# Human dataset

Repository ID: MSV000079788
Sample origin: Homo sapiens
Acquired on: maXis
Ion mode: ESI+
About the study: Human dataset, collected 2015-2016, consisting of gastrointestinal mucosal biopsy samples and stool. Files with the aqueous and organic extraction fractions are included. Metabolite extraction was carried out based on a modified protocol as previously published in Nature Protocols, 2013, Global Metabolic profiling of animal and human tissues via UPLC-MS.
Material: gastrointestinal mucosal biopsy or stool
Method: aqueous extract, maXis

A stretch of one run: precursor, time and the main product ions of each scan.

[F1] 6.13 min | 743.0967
mass	Abund
133.068	1.000
177.088	0.601
102.054	0.425
124.064	0.401
146.074	0.278
155.077	0.234
221.108	0.116
168.083	0.088
117.075	0.068
175.071	0.068
199.097	0.059
134.070	0.055
131.052	0.053
113.044	0.047
144.056	0.041
111.057	0.040
190.093	0.040
178.091	0.040
166.067	0.034
159.079	0.032

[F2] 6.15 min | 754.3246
mass	Abund
133.107	1.000
177.140	0.548
102.084	0.447
124.100	0.406
146.116	0.254
155.123	0.204
221.172	0.119
168.132	0.103
134.110	0.060
175.123	0.059
131.091	0.059
199.155	0.056
117.109	0.055
115.093	0.035
178.142	0.035
113.077	0.034
144.099	0.032

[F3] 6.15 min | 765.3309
mass	Abund
133.107	1.000
177.140	0.636
102.084	0.398
124.100	0.389
146.116	0.278
155.123	0.185
221.172	0.119
168.133	0.096
175.123	0.078
199.156	0.073
144.099	0.057
131.091	0.056
117.109	0.055
134.110	0.051
178.143	0.050
190.149	0.042
113.077	0.038
166.115	0.035
159.126	0.031

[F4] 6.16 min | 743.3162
mass	Abund
133.107	1.000
177.139	0.476
124.100	0.393
102.084	0.341
146.116	0.285
155.123	0.213
168.132	0.098
117.109	0.087
221.172	0.077
175.124	0.070
131.090	0.068
113.077	0.066
134.111	0.064
199.156	0.054
159.126	0.045
115.093	0.035
178.143	0.032
190.149	0.031

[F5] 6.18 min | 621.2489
mass	Abund
133.145	1.000
102.113	0.599
177.190	0.498
124.135	0.441
146.158	0.258
155.167	0.146
221.235	0.066
168.180	0.064
540.242	0.064
131.127	0.052
134.148	0.051
175.173	0.044
117.143	0.043
111.121	0.040
113.109	0.034
178.194	0.031
115.126	0.031
199.212	0.031

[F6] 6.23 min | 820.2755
mass	Abund
133.091	1.000
177.118	0.645
102.071	0.417
124.085	0.364
146.099	0.295
155.104	0.220
221.146	0.133
168.112	0.112
117.095	0.081
199.132	0.078
175.102	0.077
131.074	0.061
134.094	0.061
113.064	0.049
159.107	0.043
190.126	0.039
111.077	0.038
178.121	0.037
265.174	0.035

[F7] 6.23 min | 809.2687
mass	Abund
133.091	1.000
177.118	0.543
124.085	0.403
102.071	0.382
146.099	0.295
155.104	0.234
168.112	0.121
221.146	0.107
199.132	0.081
117.095	0.079
175.102	0.074
134.094	0.069
131.075	0.068
113.064	0.052
190.125	0.039
178.122	0.039
111.077	0.037
159.108	0.031

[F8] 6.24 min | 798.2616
mass	Abund
133.090	1.000
177.118	0.533
102.071	0.333
124.085	0.276
146.098	0.262
155.104	0.209
221.146	0.110
168.111	0.082
175.102	0.077
199.130	0.068
117.096	0.068
159.106	0.056
134.094	0.055
144.081	0.055
265.174	0.051
113.065	0.044
178.120	0.037
161.122	0.035
190.125	0.034
131.075	0.032
219.129	0.032

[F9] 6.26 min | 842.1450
mass	Abund
133.068	1.000
177.088	0.609
102.054	0.396
124.064	0.382
146.074	0.294
155.078	0.219
221.108	0.133
168.083	0.108
131.052	0.084
175.072	0.078
199.098	0.076
117.075	0.061
134.071	0.048
190.094	0.046
113.045	0.041
178.091	0.039
265.128	0.037
219.093	0.031

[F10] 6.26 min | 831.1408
mass	Abund
133.068	1.000
177.088	0.557
124.064	0.379
102.054	0.356
146.074	0.320
155.078	0.200
221.108	0.133
168.084	0.116
175.072	0.090
117.075	0.089
199.097	0.065
265.128	0.061
131.053	0.058
178.091	0.058
134.070	0.057
190.093	0.052
113.044	0.050
159.079	0.047
161.093	0.032
115.060	0.031

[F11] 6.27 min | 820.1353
mass	Abund
133.068	1.000
177.087	0.554
102.053	0.421
124.063	0.394
146.073	0.317
155.078	0.237
221.108	0.146
168.084	0.114
117.076	0.094
190.094	0.084
175.071	0.081
131.053	0.080
199.098	0.061
159.079	0.057
113.044	0.055
178.091	0.046
265.128	0.043
134.070	0.037
111.059	0.033
115.059	0.032
219.092	0.032
212.105	0.032

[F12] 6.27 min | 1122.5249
mass	Abund
133.068	1.000
177.088	0.632
221.108	0.220
102.053	0.205
146.074	0.188
124.064	0.182
155.077	0.165
175.072	0.117
168.084	0.108
117.076	0.095
199.098	0.091
131.052	0.085
190.094	0.077
265.128	0.076
134.071	0.062
159.079	0.062
309.148	0.059
113.044	0.058
219.091	0.055
161.095	0.054
178.091	0.054
115.059	0.047

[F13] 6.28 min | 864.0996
mass	Abund
133.060	1.000
177.077	0.683
124.056	0.399
102.047	0.322
146.064	0.307
155.068	0.211
221.094	0.163
168.073	0.126
175.061	0.097
199.085	0.085
131.043	0.082
117.068	0.067
134.062	0.061
113.037	0.055
190.082	0.051
178.079	0.043
265.111	0.043
219.078	0.038
159.070	0.038
144.047	0.037
166.056	0.031
115.053	0.031

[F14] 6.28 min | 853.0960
mass	Abund
133.060	1.000
177.077	0.537
124.056	0.427
102.047	0.357
146.064	0.305
155.067	0.196
221.094	0.140
168.073	0.133
199.085	0.090
131.044	0.085
175.061	0.078
117.068	0.074
134.062	0.059
113.037	0.049
159.070	0.049
265.111	0.044
190.082	0.042
115.052	0.039
157.054	0.035
219.078	0.034
111.050	0.033
178.079	0.030

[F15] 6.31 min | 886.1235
mass	Abund
133.062	1.000
177.080	0.609
124.058	0.373
102.049	0.343
146.067	0.293
155.070	0.206
221.098	0.140
168.075	0.124
175.064	0.088
117.070	0.088
131.046	0.079
199.089	0.071
134.064	0.060
265.115	0.053
190.085	0.047
159.072	0.047
113.038	0.047
178.082	0.045
144.050	0.039
219.082	0.034
115.054	0.031
243.106	0.031

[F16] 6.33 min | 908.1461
mass	Abund
133.064	1.000
177.082	0.619
124.060	0.363
102.051	0.324
146.069	0.282
155.073	0.192
221.101	0.144
168.078	0.125
175.067	0.100
131.048	0.091
199.091	0.078
117.071	0.077
134.067	0.061
190.088	0.055
113.040	0.053
265.119	0.053
166.061	0.050
159.075	0.048
144.052	0.041
219.085	0.035
115.056	0.034
178.085	0.034

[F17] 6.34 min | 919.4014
mass	Abund
133.064	1.000
177.082	0.626
124.060	0.308
102.050	0.278
146.069	0.257
155.073	0.168
221.101	0.151
168.078	0.128
175.066	0.105
117.071	0.091
199.091	0.087
144.052	0.076
131.048	0.068
166.061	0.065
178.085	0.060
190.087	0.060
134.067	0.054
113.041	0.052
265.120	0.049
159.074	0.046
219.084	0.037
157.058	0.035

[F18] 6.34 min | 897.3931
mass	Abund
133.064	1.000
177.082	0.597
124.060	0.455
102.051	0.347
146.069	0.322
155.072	0.242
221.100	0.159
168.079	0.154
199.092	0.106
113.040	0.099
175.067	0.095
190.087	0.085
117.071	0.077
131.047	0.066
144.052	0.060
159.075	0.056
178.085	0.056
265.120	0.054
134.066	0.050
166.061	0.046
111.053	0.045
219.085	0.040

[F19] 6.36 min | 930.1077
mass	Abund
133.057	1.000
177.073	0.656
124.053	0.338
102.045	0.300
146.061	0.281
155.065	0.230
221.090	0.156
168.070	0.110
117.065	0.102
175.057	0.095
199.081	0.080
134.060	0.076
131.042	0.075
265.107	0.071
166.053	0.057
190.078	0.056
159.066	0.051
113.035	0.048
144.046	0.046
219.074	0.045
178.076	0.042
161.082	0.039

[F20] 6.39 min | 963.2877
mass	Abund
133.045	1.000
177.058	0.576
124.043	0.314
146.049	0.257
102.036	0.244
221.070	0.200
155.051	0.193
168.055	0.128
199.065	0.106
144.033	0.103
166.038	0.097
175.043	0.092
117.055	0.083
131.030	0.078
188.046	0.071
190.061	0.063
178.062	0.062
265.083	0.060
134.049	0.058
219.054	0.050
159.052	0.049
113.026	0.049

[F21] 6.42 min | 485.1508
mass	Abund
102.038	1.000
133.045	0.913
177.059	0.702
124.044	0.440
146.050	0.331
155.052	0.236
111.042	0.219
178.067	0.204
142.048	0.185
146.992	0.182
218.032	0.170
321.033	0.168
139.015	0.149
149.033	0.139
190.066	0.139
174.019	0.137
114.030	0.134
137.039	0.134
159.057	0.127
181.035	0.125
196.027	0.123
331.074	0.123

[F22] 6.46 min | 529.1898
mass	Abund
133.053	1.000
177.068	0.563
102.042	0.438
124.049	0.376
146.057	0.280
155.060	0.156
221.082	0.116
144.041	0.113
168.064	0.098
174.030	0.094
137.998	0.082
196.038	0.081
147.001	0.071
152.023	0.065
166.048	0.062
139.016	0.060
393.110	0.059
525.155	0.058
160.007	0.058
481.142	0.056
161.027	0.054
134.055	0.053

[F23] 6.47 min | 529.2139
mass	Abund
133.059	1.000
102.047	0.523
177.076	0.451
146.064	0.414
124.055	0.391
155.067	0.103
221.092	0.102
138.004	0.091
134.062	0.082
166.056	0.079
168.072	0.078
174.035	0.071
111.051	0.064
147.009	0.063
144.047	0.063
178.079	0.053
152.029	0.053
139.022	0.052
175.061	0.052
182.020	0.051
437.149	0.049
349.109	0.049

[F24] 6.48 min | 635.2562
mass	Abund
133.059	1.000
177.076	0.829
144.047	0.448
102.047	0.394
124.056	0.352
146.063	0.339
166.055	0.311
188.065	0.218
138.004	0.212
221.093	0.184
168.074	0.164
160.012	0.160
155.067	0.143
178.078	0.135
174.037	0.135
190.081	0.135
152.029	0.134
147.009	0.126
210.074	0.125
175.052	0.124
204.029	0.119
182.022	0.116

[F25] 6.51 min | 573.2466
mass	Abund
133.062	1.000
177.081	0.616
102.050	0.598
146.068	0.400
124.059	0.334
166.059	0.325
144.052	0.306
160.017	0.285
138.008	0.264
137.038	0.242
182.027	0.229
175.055	0.205
221.099	0.195
196.051	0.178
174.040	0.173
143.044	0.153
147.011	0.133
168.078	0.132
188.069	0.129
233.031	0.119
190.087	0.112
254.096	0.107

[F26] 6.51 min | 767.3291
mass	Abund
133.063	1.000
177.081	0.759
144.051	0.457
166.061	0.408
188.071	0.373
210.077	0.339
102.049	0.322
129.080	0.279
146.068	0.279
221.099	0.261
132.079	0.246
124.059	0.218
331.115	0.213
232.088	0.212
233.028	0.205
136.051	0.202
277.050	0.192
155.071	0.160
287.097	0.154
243.080	0.148
235.750	0.143
192.065	0.135

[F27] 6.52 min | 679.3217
mass	Abund
133.069	1.000
177.088	0.685
124.062	0.677
188.077	0.465
144.057	0.455
166.068	0.403
102.054	0.268
134.073	0.257
146.074	0.216
110.057	0.208
210.090	0.195
129.085	0.188
233.038	0.173
175.066	0.173
159.073	0.172
232.098	0.165
131.044	0.161
221.106	0.150
251.052	0.143
331.128	0.139
155.078	0.139
147.015	0.136

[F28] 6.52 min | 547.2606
mass	Abund
133.068	1.000
102.054	0.598
177.088	0.524
124.064	0.414
146.074	0.279
155.077	0.185
144.059	0.129
221.110	0.109
168.083	0.104
111.058	0.097
166.068	0.092
134.071	0.084
152.038	0.081
161.042	0.072
525.221	0.066
139.033	0.066
174.051	0.065
196.058	0.064
188.078	0.060
113.044	0.059
160.024	0.057
137.044	0.056

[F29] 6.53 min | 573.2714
mass	Abund
133.068	1.000
177.089	0.482
124.064	0.403
102.054	0.400
146.074	0.275
144.058	0.266
188.077	0.124
155.078	0.119
168.085	0.114
221.109	0.111
166.067	0.109
152.039	0.105
160.024	0.093
147.018	0.085
196.059	0.080
138.013	0.079
178.093	0.077
174.049	0.073
437.176	0.072
175.068	0.072
232.097	0.071
117.075	0.071

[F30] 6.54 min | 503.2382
mass	Abund
133.069	1.000
124.065	0.697
102.054	0.504
233.039	0.395
177.090	0.345
147.020	0.275
146.073	0.247
166.069	0.219
178.095	0.214
144.059	0.194
393.157	0.188
221.108	0.184
190.095	0.183
174.049	0.179
139.016	0.173
131.043	0.163
134.071	0.162
137.044	0.157
147.079	0.156
217.064	0.153
218.067	0.152
139.036	0.148

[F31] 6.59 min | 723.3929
mass	Abund
129.094	1.000
144.067	0.825
120.074	0.784
133.077	0.684
146.083	0.597
166.079	0.547
177.102	0.529
187.132	0.471
124.074	0.444
227.089	0.409
183.103	0.391
231.107	0.389
173.117	0.373
716.909	0.358
168.093	0.323
717.398	0.316
188.090	0.304
117.085	0.294
195.102	0.280
215.128	0.271
185.153	0.263
716.410	0.261

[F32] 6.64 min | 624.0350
mass	Abund
622.030	1.000
540.005	0.140
477.988	0.050
393.970	0.037
558.016	0.034
455.986	0.032
475.993	0.031

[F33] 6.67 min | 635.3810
mass	Abund
133.085	1.000
124.079	0.619
146.094	0.427
177.112	0.422
144.078	0.375
102.068	0.322
134.090	0.319
129.099	0.262
166.093	0.259
221.138	0.191
190.119	0.186
155.098	0.176
188.104	0.169
152.058	0.165
113.057	0.152
136.064	0.148
284.936	0.135
120.079	0.134
537.303	0.124
117.092	0.122
159.097	0.121
452.254	0.118

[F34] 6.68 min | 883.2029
mass	Abund
120.079	1.000
129.100	0.824
216.094	0.550
716.928	0.359
187.067	0.282
823.995	0.256
201.118	0.251
215.136	0.240
259.101	0.237
716.429	0.227
823.498	0.208
205.097	0.192
356.138	0.189
173.124	0.176
102.054	0.175
187.139	0.163
121.081	0.160
133.085	0.159
233.055	0.158
286.137	0.157
242.146	0.156
159.076	0.152

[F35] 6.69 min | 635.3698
mass	Abund
133.084	1.000
177.108	0.598
124.079	0.566
146.090	0.445
221.135	0.341
166.088	0.337
102.065	0.336
147.036	0.280
232.130	0.258
240.111	0.211
245.103	0.200
204.067	0.197
117.088	0.195
137.058	0.192
210.120	0.190
266.153	0.186
188.100	0.177
313.195	0.176
178.110	0.169
626.834	0.160
276.156	0.156
395.223	0.156

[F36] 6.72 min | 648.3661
mass	Abund
177.105	1.000
133.081	0.749
188.094	0.623
146.088	0.619
144.072	0.591
124.076	0.488
231.108	0.388
168.100	0.368
155.092	0.366
210.108	0.364
196.081	0.356
102.065	0.351
375.180	0.287
391.190	0.270
190.109	0.251
166.086	0.234
446.210	0.234
234.110	0.219
333.032	0.214
134.083	0.208
159.088	0.208
240.126	0.208

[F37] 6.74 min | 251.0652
mass	Abund
149.017	1.000
195.007	0.340
130.003	0.272
120.999	0.271
178.972	0.219
177.049	0.209
171.999	0.196
179.989	0.196
157.997	0.193
181.007	0.189
189.013	0.184
185.999	0.177
166.971	0.166
148.961	0.161
139.042	0.159
204.986	0.154
190.974	0.147
225.033	0.140
102.996	0.136
222.000	0.136
175.979	0.135
204.952	0.135

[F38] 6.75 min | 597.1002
mass	Abund
299.048	1.000
281.040	0.553
317.055	0.378
133.081	0.333
124.075	0.311
177.105	0.207
269.022	0.180
251.011	0.176
393.033	0.145
102.063	0.143
300.050	0.139
146.088	0.126
166.083	0.107
282.043	0.106
233.002	0.105
199.116	0.088
111.070	0.084
221.131	0.084
188.097	0.081
318.063	0.079
245.068	0.075
252.993	0.075

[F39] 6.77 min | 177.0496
mass	Abund
149.019	1.000
121.025	0.333
150.022	0.128
93.031	0.038
122.029	0.033

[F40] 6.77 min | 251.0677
mass	Abund
149.018	1.000
204.017	0.343
148.964	0.257
195.006	0.235
150.022	0.213
139.009	0.203
194.971	0.201
196.092	0.173
156.028	0.161
131.978	0.155
179.994	0.155
166.976	0.153
144.992	0.141
151.994	0.139
207.037	0.139
115.956	0.135
153.993	0.130
167.988	0.130
121.031	0.127
165.997	0.127
152.956	0.125
121.001	0.124

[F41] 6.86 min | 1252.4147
mass	Abund
120.078	1.000
129.100	0.771
284.120	0.690
649.837	0.500
201.116	0.425
226.113	0.371
110.070	0.362
189.119	0.283
631.847	0.255
173.125	0.238
136.073	0.235
282.137	0.225
317.169	0.217
649.577	0.213
657.082	0.212
352.189	0.200
137.076	0.199
266.152	0.199
183.145	0.194
656.839	0.194
944.706	0.188
263.104	0.187

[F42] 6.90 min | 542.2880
mass	Abund
162.112	1.000
483.212	0.120
163.114	0.112
484.213	0.060
381.182	0.059
124.080	0.046
339.171	0.039

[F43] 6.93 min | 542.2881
mass	Abund
162.112	1.000
133.086	0.125
139.051	0.100
483.214	0.089
124.083	0.086
177.113	0.080
339.175	0.077
381.187	0.075
278.156	0.074
438.229	0.062
151.064	0.059
448.104	0.059
102.068	0.057
335.939	0.054
395.973	0.054
149.028	0.053
272.056	0.053
66.078	0.052
505.274	0.052
144.077	0.051
103.039	0.050
145.828	0.050

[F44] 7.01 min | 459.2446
mass	Abund
162.109	1.000
400.173	0.141
298.138	0.111
252.136	0.068
256.125	0.064
441.522	0.058
163.109	0.055
401.177	0.055
356.378	0.050
161.047	0.049
159.078	0.046
355.145	0.046
102.088	0.045
299.145	0.044
304.169	0.043
133.078	0.042
173.095	0.042
319.994	0.041
154.120	0.039
219.043	0.039
287.056	0.039
289.066	0.039

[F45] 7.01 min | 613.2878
mass	Abund
313.145	1.000
311.130	0.802
202.080	0.765
323.128	0.464
325.147	0.358
133.084	0.335
613.287	0.325
488.204	0.217
146.053	0.211
314.152	0.208
312.133	0.170
144.043	0.138
324.129	0.122
144.078	0.094
326.150	0.094
152.054	0.083
367.150	0.083
281.154	0.078
177.107	0.073
208.251	0.072
180.096	0.071
490.221	0.071

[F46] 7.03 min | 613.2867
mass	Abund
311.131	1.000
202.080	0.761
313.146	0.551
323.130	0.406
613.288	0.343
325.146	0.323
312.136	0.189
279.138	0.171
314.149	0.152
190.080	0.144
490.222	0.134
133.082	0.130
144.037	0.130
203.082	0.126
124.078	0.116
189.042	0.084
611.269	0.080
144.073	0.078
324.131	0.078
281.153	0.073
368.159	0.071
315.151	0.064

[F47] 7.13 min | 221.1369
mass	Abund
149.022	1.000
121.028	0.202
161.096	0.168
105.072	0.152
133.064	0.145
146.070	0.137
131.050	0.107
133.101	0.105
189.960	0.082
162.099	0.080
174.012	0.076
128.062	0.071
127.050	0.069
150.031	0.064
151.073	0.064
143.088	0.059
186.929	0.058
145.065	0.057
100.988	0.055
159.077	0.054
169.055	0.054
167.029	0.053

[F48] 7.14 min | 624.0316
mass	Abund
622.029	1.000
540.005	0.128
477.989	0.049
558.014	0.038
393.970	0.037
475.992	0.034

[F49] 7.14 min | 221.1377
mass	Abund
149.023	1.000
161.094	0.235
121.027	0.130
150.033	0.080
136.933	0.052
134.110	0.050
138.049	0.050
147.077	0.049
146.068	0.048
122.066	0.047
133.107	0.043
145.067	0.043
135.076	0.041
121.064	0.040
93.033	0.039
160.087	0.039
100.952	0.039
131.084	0.038
105.066	0.037
128.058	0.037
131.048	0.036
117.071	0.035

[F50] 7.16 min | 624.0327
mass	Abund
622.029	1.000
540.005	0.112
477.988	0.050
558.015	0.039
393.969	0.033

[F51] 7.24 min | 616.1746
mass	Abund
616.175	1.000
557.161	0.391
558.166	0.128
614.181	0.098
498.146	0.046
124.081	0.034
102.068	0.029
555.164	0.026
133.086	0.025
559.167	0.024
497.151	0.020
166.087	0.020
543.137	0.019
177.116	0.017
556.170	0.016
438.045	0.014
182.842	0.014
331.947	0.014
499.151	0.014
129.104	0.013
558.023	0.013
137.061	0.013

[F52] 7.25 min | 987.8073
mass	Abund
120.080	1.000
129.102	0.675
159.091	0.443
136.075	0.401
228.131	0.384
219.134	0.317
201.119	0.264
344.156	0.253
329.174	0.236
244.130	0.234
217.083	0.228
186.091	0.224
515.266	0.222
130.065	0.217
210.094	0.217
341.151	0.215
233.164	0.213
346.172	0.202
410.202	0.198
199.107	0.196
614.223	0.194
211.145	0.190

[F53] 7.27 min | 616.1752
mass	Abund
616.175	1.000
557.162	0.375
558.164	0.134
614.176	0.067
555.167	0.042
559.167	0.039
498.147	0.034
543.144	0.017
556.171	0.015
177.110	0.011

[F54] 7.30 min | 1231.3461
mass	Abund
615.165	1.000
1231.347	0.792
616.171	0.752
617.174	0.433
571.176	0.384
129.103	0.381
613.171	0.312
120.080	0.306
110.070	0.240
204.088	0.201
284.127	0.167
366.136	0.152
431.154	0.152
191.119	0.150
348.170	0.142
136.073	0.138
249.165	0.138
297.154	0.137
466.217	0.137
227.107	0.135
1213.726	0.135
228.138	0.131

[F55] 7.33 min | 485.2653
mass	Abund
162.111	1.000
163.115	0.140
426.195	0.124
427.197	0.091
324.161	0.083
342.173	0.076
485.266	0.059
164.112	0.054
103.038	0.048
325.162	0.037
102.092	0.035
278.159	0.033

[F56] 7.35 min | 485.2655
mass	Abund
162.112	1.000
426.193	0.125
324.162	0.104
163.113	0.102
427.191	0.059

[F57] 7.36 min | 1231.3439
mass	Abund
615.168	1.000
616.169	0.512
617.168	0.390
120.079	0.250
284.120	0.193
129.103	0.169
136.074	0.152
571.177	0.132
1231.354	0.127
211.143	0.123
185.094	0.118
244.131	0.118
226.120	0.113
168.063	0.111
197.133	0.110
330.178	0.109
171.109	0.104
414.187	0.102
143.118	0.099
245.079	0.098
613.175	0.098
498.157	0.095

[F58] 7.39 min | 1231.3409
mass	Abund
615.168	1.000
616.170	0.544
120.083	0.224
284.123	0.219
617.176	0.197
613.179	0.189
572.172	0.178
121.084	0.169
201.132	0.168
173.136	0.163
204.081	0.159
136.071	0.153
614.171	0.150
689.313	0.148
1231.350	0.147
359.186	0.142
563.056	0.141
1227.505	0.139
110.070	0.138
557.149	0.136
571.182	0.136
569.170	0.135

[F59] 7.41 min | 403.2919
mass	Abund
403.290	1.000
373.963	0.109
363.058	0.092
338.001	0.086
227.836	0.078
233.005	0.077
252.146	0.077
165.088	0.076
185.952	0.076
228.875	0.073
247.937	0.072
395.001	0.071
117.957	0.070
161.007	0.070
181.970	0.070
306.871	0.070
212.931	0.069
190.964	0.067
206.029	0.067
206.974	0.067
278.928	0.067
311.951	0.067

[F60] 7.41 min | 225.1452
mass	Abund
149.024	1.000
121.027	0.211
180.066	0.128
169.102	0.126
186.831	0.123
122.037	0.117
150.027	0.117
177.957	0.117
137.984	0.106
155.977	0.106
165.077	0.103
177.061	0.101
180.130	0.097
151.027	0.092
146.104	0.090
158.067	0.082
167.040	0.082
209.012	0.079
124.079	0.075
195.101	0.075
149.823	0.073
196.933	0.073

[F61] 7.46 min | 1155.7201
mass	Abund
204.133	1.000
129.102	0.735
136.076	0.629
249.126	0.544
795.405	0.478
631.336	0.475
120.080	0.456
794.401	0.438
522.128	0.394
315.131	0.389
177.035	0.379
907.483	0.379
183.145	0.374
326.175	0.364
334.059	0.361
235.021	0.346
110.070	0.344
211.143	0.344
397.209	0.337
231.040	0.332
212.148	0.317
909.497	0.304

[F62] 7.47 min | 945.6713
mass	Abund
120.081	1.000
136.074	0.954
129.102	0.470
110.074	0.463
173.126	0.399
157.131	0.389
244.093	0.304
204.134	0.292
235.017	0.257
265.121	0.238
233.056	0.235
217.063	0.232
326.173	0.231
315.127	0.228
169.058	0.220
794.400	0.209
231.120	0.193
121.084	0.179
249.120	0.166
171.114	0.164
330.186	0.161
199.178	0.158

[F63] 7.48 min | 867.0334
mass	Abund
120.079	1.000
136.075	0.670
129.102	0.489
326.173	0.419
258.147	0.415
244.092	0.402
147.079	0.369
171.114	0.369
204.132	0.363
522.129	0.360
183.079	0.358
245.077	0.341
235.019	0.327
159.088	0.310
228.135	0.303
271.106	0.303
315.167	0.303
143.117	0.299
632.343	0.295
786.418	0.284
229.113	0.282
101.071	0.273
